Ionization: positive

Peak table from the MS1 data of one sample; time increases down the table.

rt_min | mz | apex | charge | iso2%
0.70 | 300.905 | 5.0e1 | - | -
0.70 | 525.909 | 4.9e1 | - | -
0.70 | 411.930 | 4.4e1 | - | -
0.70 | 441.886 | 4.2e1 | - | -
0.70 | 242.007 | 2.6e1 | - | -
0.70 | 227.992 | 1.8e1 | - | -
0.70 | 726.871 | 1.4e1 | - | -
0.71 | 529.880 | 3.8e1 | - | -
0.71 | 297.953 | 3.2e1 | - | -
0.71 | 555.872 | 2.9e1 | - | -
0.71 | 869.837 | 2.6e1 | - | -
0.71 | 445.835 | 2.4e1 | - | -
0.71 | 451.919 | 2.3e1 | - | -
0.71 | 153.957 | 1.5e1 | - | -
0.71 | 728.853 | 1.2e1 | - | -
0.72 | 524.916 | 5.5e1 | - | -
0.72 | 133.005 | 3.4e1 | - | -
0.72 | 701.804 | 3.3e1 | - | -
0.72 | 498.916 | 3.2e1 | - | -
0.72 | 298.951 | 3.1e1 | - | -
0.72 | 117.950 | 2.8e1 | - | -
0.72 | 156.019 | 1.7e1 | - | -
0.72 | 245.874 | 1.6e1 | - | -
0.72 | 145.942 | 1.6e1 | - | -
0.73 | 100.027 | 5.0e1 | - | -
0.74 | 105.006 | 3.5e1 | - | -
0.77 | 989.545 | 4.6e1 | - | -
0.78 | 1005.538 | 5.5e1 | - | -
0.79 | 1378.346 | 5.1e1 | - | -
0.79 | 1312.378 | 4.2e1 | - | -
0.79 | 1209.434 | 4.1e1 | - | -
0.80 | 998.523 | 5.0e1 | - | -
0.80 | 1112.468 | 3.2e1 | - | -
0.83 | 133.065 | 3.8e1 | - | -
0.85 | 120.069 | 5.3e1 | - | -
0.85 | 261.042 | 3.8e1 | - | -
0.85 | 145.055 | 1.4e1 | - | -
0.86 | 134.055 | 5.4e1 | - | -
0.86 | 177.068 | 4.2e1 | - | -
0.86 | 320.970 | 1.4e1 | - | -
0.87 | 203.060 | 5.0e1 | - | -
0.87 | 127.045 | 4.0e1 | - | -
0.87 | 118.090 | 3.8e1 | - | -
0.88 | 252.978 | 1.5e1 | - | -
0.90 | 159.058 | 3.8e1 | - | -
0.90 | 214.853 | 1.3e1 | - | -
0.92 | 161.096 | 5.5e1 | - | -
0.92 | 111.048 | 4.6e1 | - | -
0.92 | 129.058 | 3.5e1 | - | -
0.93 | 503.220 | 5.4e1 | - | -
0.93 | 104.074 | 1.4e1 | - | -
0.94 | 1749.584 | 4.9e1 | - | -
0.94 | 1027.382 | 4.8e1 | - | -
0.94 | 360.160 | 3.9e1 | - | -
0.94 | 696.732 | 3.6e1 | - | -
0.94 | 945.285 | 3.4e1 | - | -
0.95 | 259.090 | 4.7e1 | - | -
0.95 | 109.032 | 4.6e1 | - | -
0.95 | 1009.313 | 4.5e1 | - | -
0.95 | 1080.268 | 4.1e1 | - | -
0.95 | 112.054 | 4.1e1 | - | -
0.95 | 152.060 | 3.2e1 | - | -
0.95 | 1055.332 | 3.1e1 | - | -
0.95 | 143.038 | 1.7e1 | - | -
0.96 | 725.201 | 5.2e1 | - | -
0.96 | 414.057 | 4.7e1 | - | -
0.96 | 712.702 | 4.6e1 | - | -
0.96 | 134.050 | 3.3e1 | - | -
0.96 | 294.011 | 2.3e1 | - | -
0.96 | 525.668 | 1.9e1 | - | -
0.96 | 133.058 | 1.4e1 | - | -
0.96 | 265.022 | 3.8e1 | - | -
0.96 | 370.089 | 2.6e1 | - | -
0.96 | 337.094 | 2.5e1 | - | -
0.97 | 836.146 | 5.1e1 | - | -
0.97 | 264.025 | 3.3e1 | - | -
0.98 | 859.132 | 5.3e1 | - | -
0.98 | 776.122 | 3.5e1 | - | -
0.98 | 861.130 | 2.7e1 | - | -
0.98 | 874.091 | 2.5e1 | - | -
0.98 | 368.006 | 2.2e1 | - | -
0.98 | 102.057 | 1.8e1 | - | -
0.98 | 889.053 | 1.5e1 | - | -
0.99 | 519.013 | 2.2e1 | - | -
0.99 | 499.133 | 1.8e1 | - | -
1.00 | 397.047 | 2.9e1 | - | -
1.00 | 530.087 | 1.5e1 | - | -
1.00 | 258.116 | 1.2e1 | - | -
1.01 | 495.024 | 4.7e1 | - | -
1.01 | 531.076 | 2.7e1 | - | -
1.01 | 576.118 | 2.6e1 | - | -
1.01 | 497.021 | 1.4e1 | - | -
1.01 | 261.042 | 3.6e1 | - | -
1.01 | 219.031 | 1.3e1 | - | -
1.01 | 369.016 | 1.1e1 | - | -
1.02 | 523.997 | 9.2e0 | - | -
1.05 | 738.150 | 1.1e1 | - | -
1.06 | 157.020 | 2.9e1 | - | -
1.06 | 286.925 | 1.2e1 | - | -
1.07 | 128.954 | 1.2e1 | - | -
